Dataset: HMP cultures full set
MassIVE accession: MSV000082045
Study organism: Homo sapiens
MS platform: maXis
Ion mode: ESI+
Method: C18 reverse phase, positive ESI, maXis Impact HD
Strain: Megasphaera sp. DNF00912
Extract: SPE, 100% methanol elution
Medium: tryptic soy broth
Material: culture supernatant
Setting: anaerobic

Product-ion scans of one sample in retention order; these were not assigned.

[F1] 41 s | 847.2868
{"ms2": [
  {"x": 120.079, "intensity": 36},
  {"x": 130.050, "intensity": 11},
  {"x": 147.074, "intensity": 11},
  {"x": 165.100, "intensity": 8},
  {"x": 181.062, "intensity": 8},
  {"x": 474.184, "intensity": 10},
  {"x": 701.214, "intensity": 14},
  {"x": 749.314, "intensity": 35},
  {"x": 750.316, "intensity": 13},
  {"x": 847.289, "intensity": 100}
]}

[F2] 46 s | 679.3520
{"ms2": [
  {"x": 110.069, "intensity": 15},
  {"x": 155.091, "intensity": 13},
  {"x": 244.127, "intensity": 11},
  {"x": 249.096, "intensity": 6},
  {"x": 266.124, "intensity": 14},
  {"x": 288.107, "intensity": 6},
  {"x": 305.135, "intensity": 6},
  {"x": 323.144, "intensity": 7},
  {"x": 436.228, "intensity": 14},
  {"x": 679.352, "intensity": 100}
]}

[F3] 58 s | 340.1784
{"ms2": [
  {"x": 84.042, "intensity": 23},
  {"x": 84.077, "intensity": 28},
  {"x": 86.096, "intensity": 41},
  {"x": 110.068, "intensity": 100},
  {"x": 147.073, "intensity": 30},
  {"x": 155.089, "intensity": 58},
  {"x": 244.125, "intensity": 39},
  {"x": 266.120, "intensity": 24},
  {"x": 305.129, "intensity": 29},
  {"x": 323.142, "intensity": 31}
]}

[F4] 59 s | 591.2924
{"ms2": [
  {"x": 110.069, "intensity": 22},
  {"x": 129.100, "intensity": 7},
  {"x": 178.133, "intensity": 13},
  {"x": 223.154, "intensity": 22},
  {"x": 235.089, "intensity": 6},
  {"x": 251.149, "intensity": 13},
  {"x": 332.144, "intensity": 35},
  {"x": 474.251, "intensity": 9},
  {"x": 517.767, "intensity": 6},
  {"x": 591.293, "intensity": 100}
]}

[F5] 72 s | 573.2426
{"ms2": [
  {"x": 120.080, "intensity": 10},
  {"x": 217.128, "intensity": 5},
  {"x": 245.129, "intensity": 11},
  {"x": 259.104, "intensity": 5},
  {"x": 295.107, "intensity": 4},
  {"x": 298.115, "intensity": 100},
  {"x": 299.118, "intensity": 18},
  {"x": 331.164, "intensity": 7},
  {"x": 428.217, "intensity": 6},
  {"x": 432.672, "intensity": 6}
]}

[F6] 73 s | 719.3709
{"ms2": [
  {"x": 130.047, "intensity": 6},
  {"x": 147.074, "intensity": 21},
  {"x": 173.125, "intensity": 8},
  {"x": 227.097, "intensity": 4},
  {"x": 244.128, "intensity": 100},
  {"x": 245.131, "intensity": 10},
  {"x": 246.132, "intensity": 4},
  {"x": 444.243, "intensity": 45},
  {"x": 445.247, "intensity": 12},
  {"x": 587.305, "intensity": 4}
]}

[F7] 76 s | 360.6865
{"ms2": [
  {"x": 84.042, "intensity": 14},
  {"x": 84.079, "intensity": 34},
  {"x": 86.094, "intensity": 20},
  {"x": 110.070, "intensity": 100},
  {"x": 116.068, "intensity": 90},
  {"x": 129.100, "intensity": 63},
  {"x": 176.118, "intensity": 22},
  {"x": 181.057, "intensity": 15},
  {"x": 289.155, "intensity": 67},
  {"x": 360.689, "intensity": 90}
]}

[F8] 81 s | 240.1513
{"ms2": [
  {"x": 86.095, "intensity": 100},
  {"x": 87.098, "intensity": 7},
  {"x": 110.070, "intensity": 39},
  {"x": 116.069, "intensity": 4},
  {"x": 156.075, "intensity": 76},
  {"x": 157.077, "intensity": 9},
  {"x": 199.176, "intensity": 13},
  {"x": 211.138, "intensity": 5},
  {"x": 235.116, "intensity": 35},
  {"x": 236.125, "intensity": 4}
]}

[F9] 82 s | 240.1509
{"ms2": [
  {"x": 83.058, "intensity": 3},
  {"x": 86.095, "intensity": 100},
  {"x": 87.101, "intensity": 5},
  {"x": 93.044, "intensity": 3},
  {"x": 110.070, "intensity": 32},
  {"x": 111.073, "intensity": 3},
  {"x": 156.075, "intensity": 71},
  {"x": 199.179, "intensity": 18},
  {"x": 235.117, "intensity": 20},
  {"x": 236.119, "intensity": 3}
]}

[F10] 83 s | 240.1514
{"ms2": [
  {"x": 86.095, "intensity": 100},
  {"x": 87.099, "intensity": 6},
  {"x": 110.069, "intensity": 41},
  {"x": 111.072, "intensity": 5},
  {"x": 156.075, "intensity": 91},
  {"x": 166.061, "intensity": 11},
  {"x": 199.180, "intensity": 15},
  {"x": 211.144, "intensity": 5},
  {"x": 227.173, "intensity": 4},
  {"x": 235.117, "intensity": 20}
]}

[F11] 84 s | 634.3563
{"ms2": [
  {"x": 129.101, "intensity": 37},
  {"x": 136.074, "intensity": 14},
  {"x": 147.075, "intensity": 19},
  {"x": 181.094, "intensity": 6},
  {"x": 244.128, "intensity": 92},
  {"x": 245.131, "intensity": 11},
  {"x": 256.165, "intensity": 7},
  {"x": 343.195, "intensity": 10},
  {"x": 391.234, "intensity": 22},
  {"x": 634.356, "intensity": 100}
]}

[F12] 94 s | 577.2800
{"ms2": [
  {"x": 120.078, "intensity": 28},
  {"x": 217.130, "intensity": 24},
  {"x": 245.128, "intensity": 32},
  {"x": 276.139, "intensity": 33},
  {"x": 302.150, "intensity": 37},
  {"x": 318.164, "intensity": 31},
  {"x": 331.159, "intensity": 20},
  {"x": 428.212, "intensity": 30},
  {"x": 575.282, "intensity": 74},
  {"x": 577.280, "intensity": 100}
]}

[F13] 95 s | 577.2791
{"ms2": [
  {"x": 120.079, "intensity": 26},
  {"x": 129.100, "intensity": 20},
  {"x": 226.120, "intensity": 23},
  {"x": 245.125, "intensity": 38},
  {"x": 276.136, "intensity": 44},
  {"x": 302.150, "intensity": 46},
  {"x": 331.160, "intensity": 33},
  {"x": 428.212, "intensity": 38},
  {"x": 575.281, "intensity": 86},
  {"x": 577.280, "intensity": 100}
]}

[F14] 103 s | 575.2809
{"ms2": [
  {"x": 120.079, "intensity": 28},
  {"x": 216.096, "intensity": 12},
  {"x": 217.132, "intensity": 35},
  {"x": 226.117, "intensity": 13},
  {"x": 234.107, "intensity": 8},
  {"x": 245.126, "intensity": 37},
  {"x": 246.128, "intensity": 9},
  {"x": 331.159, "intensity": 45},
  {"x": 428.214, "intensity": 47},
  {"x": 575.282, "intensity": 100}
]}

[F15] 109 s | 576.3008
{"ms2": [
  {"x": 110.069, "intensity": 25},
  {"x": 155.091, "intensity": 16},
  {"x": 217.117, "intensity": 23},
  {"x": 235.118, "intensity": 16},
  {"x": 266.123, "intensity": 22},
  {"x": 314.170, "intensity": 100},
  {"x": 315.174, "intensity": 16},
  {"x": 419.718, "intensity": 23},
  {"x": 420.220, "intensity": 17},
  {"x": 576.299, "intensity": 60}
]}

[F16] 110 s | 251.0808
{"ms2": [
  {"x": 86.096, "intensity": 15},
  {"x": 140.146, "intensity": 7},
  {"x": 175.119, "intensity": 7},
  {"x": 197.099, "intensity": 6},
  {"x": 200.145, "intensity": 6},
  {"x": 204.136, "intensity": 6},
  {"x": 222.087, "intensity": 5},
  {"x": 232.129, "intensity": 9},
  {"x": 237.130, "intensity": 5},
  {"x": 251.083, "intensity": 100}
]}

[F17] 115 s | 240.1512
{"ms2": [
  {"x": 86.095, "intensity": 100},
  {"x": 87.099, "intensity": 7},
  {"x": 110.069, "intensity": 46},
  {"x": 116.068, "intensity": 12},
  {"x": 138.064, "intensity": 10},
  {"x": 166.059, "intensity": 33},
  {"x": 178.131, "intensity": 8},
  {"x": 223.153, "intensity": 14},
  {"x": 234.123, "intensity": 19},
  {"x": 235.114, "intensity": 16}
]}

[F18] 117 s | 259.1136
{"ms2": [
  {"x": 84.077, "intensity": 8},
  {"x": 106.060, "intensity": 8},
  {"x": 120.077, "intensity": 19},
  {"x": 145.081, "intensity": 8},
  {"x": 162.117, "intensity": 9},
  {"x": 188.072, "intensity": 8},
  {"x": 244.807, "intensity": 8},
  {"x": 251.146, "intensity": 14},
  {"x": 254.142, "intensity": 13},
  {"x": 259.115, "intensity": 100}
]}

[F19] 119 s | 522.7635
{"ms2": [
  {"x": 86.096, "intensity": 92},
  {"x": 120.076, "intensity": 16},
  {"x": 136.074, "intensity": 23},
  {"x": 235.093, "intensity": 19},
  {"x": 242.149, "intensity": 20},
  {"x": 244.164, "intensity": 16},
  {"x": 332.144, "intensity": 100},
  {"x": 391.728, "intensity": 19},
  {"x": 472.245, "intensity": 17},
  {"x": 520.250, "intensity": 15}
]}

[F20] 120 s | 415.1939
{"ms2": [
  {"x": 110.069, "intensity": 6},
  {"x": 136.074, "intensity": 100},
  {"x": 137.078, "intensity": 6},
  {"x": 227.110, "intensity": 17},
  {"x": 239.102, "intensity": 13},
  {"x": 244.137, "intensity": 8},
  {"x": 282.150, "intensity": 7},
  {"x": 338.852, "intensity": 11},
  {"x": 379.215, "intensity": 7},
  {"x": 407.200, "intensity": 14}
]}

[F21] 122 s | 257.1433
{"ms2": [
  {"x": 86.096, "intensity": 6},
  {"x": 103.051, "intensity": 7},
  {"x": 110.070, "intensity": 15},
  {"x": 120.078, "intensity": 100},
  {"x": 121.081, "intensity": 10},
  {"x": 156.075, "intensity": 42},
  {"x": 157.080, "intensity": 6},
  {"x": 235.118, "intensity": 20},
  {"x": 253.129, "intensity": 23},
  {"x": 254.129, "intensity": 5}
]}

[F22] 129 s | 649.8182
{"ms2": [
  {"x": 217.116, "intensity": 45},
  {"x": 221.101, "intensity": 18},
  {"x": 235.117, "intensity": 13},
  {"x": 285.100, "intensity": 15},
  {"x": 314.169, "intensity": 100},
  {"x": 315.171, "intensity": 15},
  {"x": 413.159, "intensity": 15},
  {"x": 493.237, "intensity": 14},
  {"x": 493.737, "intensity": 15},
  {"x": 649.818, "intensity": 71}
]}

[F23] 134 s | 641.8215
{"ms2": [
  {"x": 110.069, "intensity": 23},
  {"x": 166.060, "intensity": 22},
  {"x": 217.117, "intensity": 58},
  {"x": 235.117, "intensity": 20},
  {"x": 266.122, "intensity": 16},
  {"x": 269.106, "intensity": 46},
  {"x": 314.170, "intensity": 100},
  {"x": 315.172, "intensity": 13},
  {"x": 397.163, "intensity": 28},
  {"x": 641.821, "intensity": 54}
]}

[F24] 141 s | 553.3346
{"ms2": [
  {"x": 120.079, "intensity": 14},
  {"x": 136.074, "intensity": 13},
  {"x": 147.075, "intensity": 14},
  {"x": 183.148, "intensity": 10},
  {"x": 211.143, "intensity": 13},
  {"x": 244.128, "intensity": 100},
  {"x": 245.113, "intensity": 99},
  {"x": 246.116, "intensity": 8},
  {"x": 283.143, "intensity": 11},
  {"x": 553.334, "intensity": 78}
]}

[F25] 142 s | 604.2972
{"ms2": [
  {"x": 116.068, "intensity": 12},
  {"x": 136.074, "intensity": 34},
  {"x": 169.132, "intensity": 27},
  {"x": 197.127, "intensity": 15},
  {"x": 227.101, "intensity": 18},
  {"x": 233.127, "intensity": 14},
  {"x": 261.122, "intensity": 18},
  {"x": 360.191, "intensity": 12},
  {"x": 489.234, "intensity": 39},
  {"x": 604.298, "intensity": 100}
]}

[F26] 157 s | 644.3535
{"ms2": [
  {"x": 127.085, "intensity": 22},
  {"x": 155.080, "intensity": 25},
  {"x": 199.106, "intensity": 15},
  {"x": 217.132, "intensity": 16},
  {"x": 229.154, "intensity": 100},
  {"x": 230.156, "intensity": 15},
  {"x": 344.180, "intensity": 50},
  {"x": 530.298, "intensity": 72},
  {"x": 531.298, "intensity": 23},
  {"x": 588.302, "intensity": 41}
]}

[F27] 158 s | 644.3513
{"ms2": [
  {"x": 127.084, "intensity": 25},
  {"x": 155.080, "intensity": 29},
  {"x": 199.106, "intensity": 16},
  {"x": 227.101, "intensity": 17},
  {"x": 229.154, "intensity": 100},
  {"x": 230.156, "intensity": 19},
  {"x": 344.179, "intensity": 50},
  {"x": 530.296, "intensity": 60},
  {"x": 531.295, "intensity": 17},
  {"x": 588.302, "intensity": 38}
]}

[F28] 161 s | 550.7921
{"ms2": [
  {"x": 136.074, "intensity": 24},
  {"x": 155.080, "intensity": 13},
  {"x": 183.148, "intensity": 8},
  {"x": 217.133, "intensity": 11},
  {"x": 230.112, "intensity": 100},
  {"x": 231.115, "intensity": 10},
  {"x": 235.143, "intensity": 16},
  {"x": 263.138, "intensity": 9},
  {"x": 337.223, "intensity": 11},
  {"x": 365.217, "intensity": 18}
]}

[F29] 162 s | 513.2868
{"ms2": [
  {"x": 120.080, "intensity": 16},
  {"x": 171.148, "intensity": 31},
  {"x": 195.111, "intensity": 6},
  {"x": 199.143, "intensity": 15},
  {"x": 217.132, "intensity": 11},
  {"x": 245.112, "intensity": 100},
  {"x": 246.115, "intensity": 13},
  {"x": 292.166, "intensity": 6},
  {"x": 342.179, "intensity": 9},
  {"x": 455.265, "intensity": 11}
]}

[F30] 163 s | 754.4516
{"ms2": [
  {"x": 169.132, "intensity": 39},
  {"x": 195.148, "intensity": 8},
  {"x": 197.127, "intensity": 46},
  {"x": 229.154, "intensity": 8},
  {"x": 263.137, "intensity": 45},
  {"x": 296.197, "intensity": 16},
  {"x": 360.191, "intensity": 65},
  {"x": 361.193, "intensity": 13},
  {"x": 395.262, "intensity": 9},
  {"x": 754.454, "intensity": 100}
]}

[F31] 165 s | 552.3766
{"ms2": [
  {"x": 86.095, "intensity": 14},
  {"x": 183.149, "intensity": 24},
  {"x": 211.144, "intensity": 27},
  {"x": 229.154, "intensity": 100},
  {"x": 230.114, "intensity": 7},
  {"x": 230.157, "intensity": 9},
  {"x": 324.229, "intensity": 26},
  {"x": 342.236, "intensity": 14},
  {"x": 439.290, "intensity": 9},
  {"x": 552.376, "intensity": 80}
]}

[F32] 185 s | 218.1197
{"ms2": [
  {"x": 78.038, "intensity": 39},
  {"x": 85.060, "intensity": 8},
  {"x": 99.079, "intensity": 15},
  {"x": 148.080, "intensity": 10},
  {"x": 159.080, "intensity": 12},
  {"x": 176.109, "intensity": 100},
  {"x": 177.113, "intensity": 12},
  {"x": 178.110, "intensity": 9},
  {"x": 188.017, "intensity": 8},
  {"x": 218.119, "intensity": 24}
]}

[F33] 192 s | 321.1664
{"ms2": [
  {"x": 85.061, "intensity": 3},
  {"x": 160.077, "intensity": 100},
  {"x": 161.080, "intensity": 6},
  {"x": 162.076, "intensity": 10},
  {"x": 217.102, "intensity": 3},
  {"x": 220.131, "intensity": 5},
  {"x": 228.098, "intensity": 4},
  {"x": 237.106, "intensity": 19},
  {"x": 274.163, "intensity": 4},
  {"x": 321.165, "intensity": 15}
]}

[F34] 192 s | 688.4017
{"ms2": [
  {"x": 193.168, "intensity": 14},
  {"x": 221.164, "intensity": 15},
  {"x": 229.155, "intensity": 14},
  {"x": 244.127, "intensity": 52},
  {"x": 245.132, "intensity": 14},
  {"x": 249.158, "intensity": 100},
  {"x": 250.162, "intensity": 18},
  {"x": 326.203, "intensity": 15},
  {"x": 440.252, "intensity": 52},
  {"x": 441.249, "intensity": 13}
]}

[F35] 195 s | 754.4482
{"ms2": [
  {"x": 147.075, "intensity": 14},
  {"x": 174.124, "intensity": 48},
  {"x": 188.142, "intensity": 33},
  {"x": 244.128, "intensity": 100},
  {"x": 287.211, "intensity": 39},
  {"x": 315.205, "intensity": 32},
  {"x": 440.249, "intensity": 38},
  {"x": 511.326, "intensity": 69},
  {"x": 512.328, "intensity": 15},
  {"x": 754.451, "intensity": 30}
]}

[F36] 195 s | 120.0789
{"ms2": [
  {"x": 88.020, "intensity": 7},
  {"x": 103.051, "intensity": 31},
  {"x": 104.058, "intensity": 12},
  {"x": 105.040, "intensity": 5},
  {"x": 105.067, "intensity": 6},
  {"x": 120.081, "intensity": 100}
]}

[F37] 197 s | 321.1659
{"ms2": [
  {"x": 146.061, "intensity": 97},
  {"x": 147.063, "intensity": 4},
  {"x": 160.068, "intensity": 4},
  {"x": 166.051, "intensity": 10},
  {"x": 174.094, "intensity": 100},
  {"x": 175.097, "intensity": 7},
  {"x": 223.091, "intensity": 18},
  {"x": 251.123, "intensity": 11},
  {"x": 256.190, "intensity": 5},
  {"x": 321.165, "intensity": 23}
]}

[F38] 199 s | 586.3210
{"ms2": [
  {"x": 86.095, "intensity": 16},
  {"x": 101.073, "intensity": 13},
  {"x": 218.152, "intensity": 31},
  {"x": 229.159, "intensity": 15},
  {"x": 245.111, "intensity": 100},
  {"x": 246.117, "intensity": 19},
  {"x": 342.176, "intensity": 27},
  {"x": 455.265, "intensity": 22},
  {"x": 583.323, "intensity": 47},
  {"x": 584.327, "intensity": 14}
]}

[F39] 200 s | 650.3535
{"ms2": [
  {"x": 120.078, "intensity": 7},
  {"x": 229.155, "intensity": 8},
  {"x": 282.145, "intensity": 11},
  {"x": 382.185, "intensity": 7},
  {"x": 394.209, "intensity": 15},
  {"x": 395.204, "intensity": 7},
  {"x": 440.207, "intensity": 12},
  {"x": 537.272, "intensity": 34},
  {"x": 538.282, "intensity": 7},
  {"x": 650.353, "intensity": 100}
]}

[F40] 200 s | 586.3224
{"ms2": [
  {"x": 101.068, "intensity": 29},
  {"x": 217.134, "intensity": 14},
  {"x": 218.152, "intensity": 59},
  {"x": 245.113, "intensity": 100},
  {"x": 342.185, "intensity": 26},
  {"x": 407.218, "intensity": 14},
  {"x": 455.266, "intensity": 25},
  {"x": 469.253, "intensity": 12},
  {"x": 583.259, "intensity": 12},
  {"x": 583.320, "intensity": 25}
]}

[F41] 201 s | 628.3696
{"ms2": [
  {"x": 217.132, "intensity": 26},
  {"x": 229.154, "intensity": 100},
  {"x": 253.151, "intensity": 23},
  {"x": 263.139, "intensity": 15},
  {"x": 372.232, "intensity": 32},
  {"x": 400.220, "intensity": 13},
  {"x": 401.229, "intensity": 12},
  {"x": 617.794, "intensity": 13},
  {"x": 625.789, "intensity": 17},
  {"x": 626.794, "intensity": 13}
]}

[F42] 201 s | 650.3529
{"ms2": [
  {"x": 229.154, "intensity": 54},
  {"x": 244.133, "intensity": 14},
  {"x": 282.147, "intensity": 64},
  {"x": 326.146, "intensity": 12},
  {"x": 326.202, "intensity": 27},
  {"x": 394.206, "intensity": 17},
  {"x": 423.227, "intensity": 12},
  {"x": 440.221, "intensity": 16},
  {"x": 537.274, "intensity": 50},
  {"x": 650.350, "intensity": 100}
]}

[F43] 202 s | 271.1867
{"ms2": [
  {"x": 88.073, "intensity": 1},
  {"x": 125.131, "intensity": 1},
  {"x": 139.074, "intensity": 1},
  {"x": 195.136, "intensity": 2},
  {"x": 255.157, "intensity": 3},
  {"x": 256.264, "intensity": 1},
  {"x": 269.164, "intensity": 1},
  {"x": 271.187, "intensity": 100}
]}

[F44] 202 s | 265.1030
{"ms2": [
  {"x": 91.052, "intensity": 6},
  {"x": 113.060, "intensity": 6},
  {"x": 115.110, "intensity": 9},
  {"x": 117.842, "intensity": 6},
  {"x": 120.076, "intensity": 10},
  {"x": 124.022, "intensity": 10},
  {"x": 173.152, "intensity": 17},
  {"x": 174.095, "intensity": 8},
  {"x": 211.093, "intensity": 7},
  {"x": 265.101, "intensity": 100}
]}

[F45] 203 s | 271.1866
{"ms2": [
  {"x": 85.099, "intensity": 1},
  {"x": 126.099, "intensity": 1},
  {"x": 128.995, "intensity": 1},
  {"x": 137.090, "intensity": 1},
  {"x": 170.079, "intensity": 1},
  {"x": 195.136, "intensity": 2},
  {"x": 196.140, "intensity": 1},
  {"x": 205.039, "intensity": 1},
  {"x": 255.156, "intensity": 7},
  {"x": 271.187, "intensity": 100}
]}

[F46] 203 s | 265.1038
{"ms2": [
  {"x": 95.085, "intensity": 5},
  {"x": 115.112, "intensity": 10},
  {"x": 173.153, "intensity": 8},
  {"x": 183.146, "intensity": 6},
  {"x": 189.035, "intensity": 5},
  {"x": 193.087, "intensity": 7},
  {"x": 197.101, "intensity": 6},
  {"x": 212.048, "intensity": 5},
  {"x": 254.974, "intensity": 5},
  {"x": 265.104, "intensity": 100}
]}

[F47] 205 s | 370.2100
{"ms2": [
  {"x": 160.048, "intensity": 34},
  {"x": 166.091, "intensity": 12},
  {"x": 178.058, "intensity": 44},
  {"x": 183.150, "intensity": 19},
  {"x": 205.138, "intensity": 17},
  {"x": 206.055, "intensity": 40},
  {"x": 229.154, "intensity": 55},
  {"x": 273.134, "intensity": 100},
  {"x": 274.137, "intensity": 44},
  {"x": 301.129, "intensity": 21}
]}

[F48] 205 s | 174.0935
{"ms2": [
  {"x": 99.078, "intensity": 41},
  {"x": 118.063, "intensity": 6},
  {"x": 122.015, "intensity": 6},
  {"x": 128.106, "intensity": 9},
  {"x": 132.003, "intensity": 7},
  {"x": 143.046, "intensity": 7},
  {"x": 150.010, "intensity": 22},
  {"x": 150.938, "intensity": 7},
  {"x": 151.068, "intensity": 7},
  {"x": 174.095, "intensity": 100}
]}

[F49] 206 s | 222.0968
{"ms2": [
  {"x": 78.964, "intensity": 6},
  {"x": 81.070, "intensity": 3},
  {"x": 99.080, "intensity": 18},
  {"x": 106.997, "intensity": 25},
  {"x": 124.022, "intensity": 7},
  {"x": 159.975, "intensity": 3},
  {"x": 174.095, "intensity": 100},
  {"x": 175.094, "intensity": 5},
  {"x": 203.174, "intensity": 4},
  {"x": 222.096, "intensity": 3}
]}

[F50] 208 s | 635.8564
{"ms2": [
  {"x": 218.150, "intensity": 86},
  {"x": 227.103, "intensity": 37},
  {"x": 342.179, "intensity": 34},
  {"x": 344.180, "intensity": 100},
  {"x": 345.221, "intensity": 22},
  {"x": 376.189, "intensity": 22},
  {"x": 455.261, "intensity": 26},
  {"x": 555.335, "intensity": 25},
  {"x": 583.324, "intensity": 71},
  {"x": 584.320, "intensity": 26}
]}

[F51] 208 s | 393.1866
{"ms2": [
  {"x": 99.080, "intensity": 9},
  {"x": 120.082, "intensity": 5},
  {"x": 151.982, "intensity": 5},
  {"x": 172.083, "intensity": 5},
  {"x": 174.093, "intensity": 100},
  {"x": 176.091, "intensity": 5},
  {"x": 176.111, "intensity": 11},
  {"x": 218.084, "intensity": 23},
  {"x": 295.114, "intensity": 43},
  {"x": 355.261, "intensity": 7}
]}

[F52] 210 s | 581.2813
{"ms2": [
  {"x": 282.079, "intensity": 9},
  {"x": 297.145, "intensity": 10},
  {"x": 331.660, "intensity": 10},
  {"x": 335.123, "intensity": 9},
  {"x": 346.675, "intensity": 9},
  {"x": 395.699, "intensity": 10},
  {"x": 465.219, "intensity": 8},
  {"x": 531.753, "intensity": 11},
  {"x": 532.247, "intensity": 18},
  {"x": 581.282, "intensity": 100}
]}

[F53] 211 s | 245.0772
{"ms2": [
  {"x": 98.059, "intensity": 8},
  {"x": 120.079, "intensity": 35},
  {"x": 121.084, "intensity": 4},
  {"x": 122.083, "intensity": 3},
  {"x": 153.063, "intensity": 3},
  {"x": 154.071, "intensity": 15},
  {"x": 181.095, "intensity": 3},
  {"x": 217.130, "intensity": 5},
  {"x": 221.048, "intensity": 3},
  {"x": 245.076, "intensity": 100}
]}

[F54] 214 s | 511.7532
{"ms2": [
  {"x": 245.110, "intensity": 8},
  {"x": 279.044, "intensity": 9},
  {"x": 280.060, "intensity": 11},
  {"x": 481.090, "intensity": 16},
  {"x": 482.086, "intensity": 7},
  {"x": 491.245, "intensity": 12},
  {"x": 492.239, "intensity": 8},
  {"x": 500.243, "intensity": 100},
  {"x": 500.745, "intensity": 30},
  {"x": 501.252, "intensity": 18}
]}

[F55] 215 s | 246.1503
{"ms2": [
  {"x": 78.036, "intensity": 38},
  {"x": 98.060, "intensity": 13},
  {"x": 99.078, "intensity": 6},
  {"x": 116.103, "intensity": 6},
  {"x": 120.078, "intensity": 41},
  {"x": 131.050, "intensity": 9},
  {"x": 154.071, "intensity": 8},
  {"x": 176.108, "intensity": 100},
  {"x": 177.115, "intensity": 17},
  {"x": 217.136, "intensity": 9}
]}

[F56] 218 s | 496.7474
{"ms2": [
  {"x": 86.094, "intensity": 11},
  {"x": 98.974, "intensity": 9},
  {"x": 203.181, "intensity": 8},
  {"x": 245.034, "intensity": 9},
  {"x": 249.022, "intensity": 9},
  {"x": 412.201, "intensity": 9},
  {"x": 451.073, "intensity": 12},
  {"x": 485.236, "intensity": 100},
  {"x": 485.738, "intensity": 66},
  {"x": 486.244, "intensity": 18}
]}

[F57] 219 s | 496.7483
{"ms2": [
  {"x": 233.066, "intensity": 8},
  {"x": 236.948, "intensity": 7},
  {"x": 324.030, "intensity": 10},
  {"x": 435.322, "intensity": 10},
  {"x": 451.079, "intensity": 7},
  {"x": 476.233, "intensity": 11},
  {"x": 485.237, "intensity": 100},
  {"x": 485.743, "intensity": 41},
  {"x": 486.251, "intensity": 15},
  {"x": 486.742, "intensity": 21}
]}

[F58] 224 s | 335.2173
{"ms2": [
  {"x": 91.052, "intensity": 10},
  {"x": 119.045, "intensity": 18},
  {"x": 123.041, "intensity": 17},
  {"x": 136.076, "intensity": 43},
  {"x": 137.080, "intensity": 10},
  {"x": 165.058, "intensity": 15},
  {"x": 182.080, "intensity": 100},
  {"x": 236.114, "intensity": 19},
  {"x": 333.123, "intensity": 7},
  {"x": 335.219, "intensity": 81}
]}

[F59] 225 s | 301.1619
{"ms2": [
  {"x": 91.055, "intensity": 11},
  {"x": 113.059, "intensity": 100},
  {"x": 114.062, "intensity": 18},
  {"x": 132.096, "intensity": 13},
  {"x": 133.032, "intensity": 9},
  {"x": 155.079, "intensity": 9},
  {"x": 216.055, "intensity": 11},
  {"x": 260.106, "intensity": 12},
  {"x": 265.037, "intensity": 10},
  {"x": 279.111, "intensity": 12}
]}

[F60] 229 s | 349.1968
{"ms2": [
  {"x": 99.080, "intensity": 5},
  {"x": 174.093, "intensity": 100},
  {"x": 175.096, "intensity": 9},
  {"x": 176.089, "intensity": 4},
  {"x": 251.124, "intensity": 16},
  {"x": 349.197, "intensity": 13}
]}
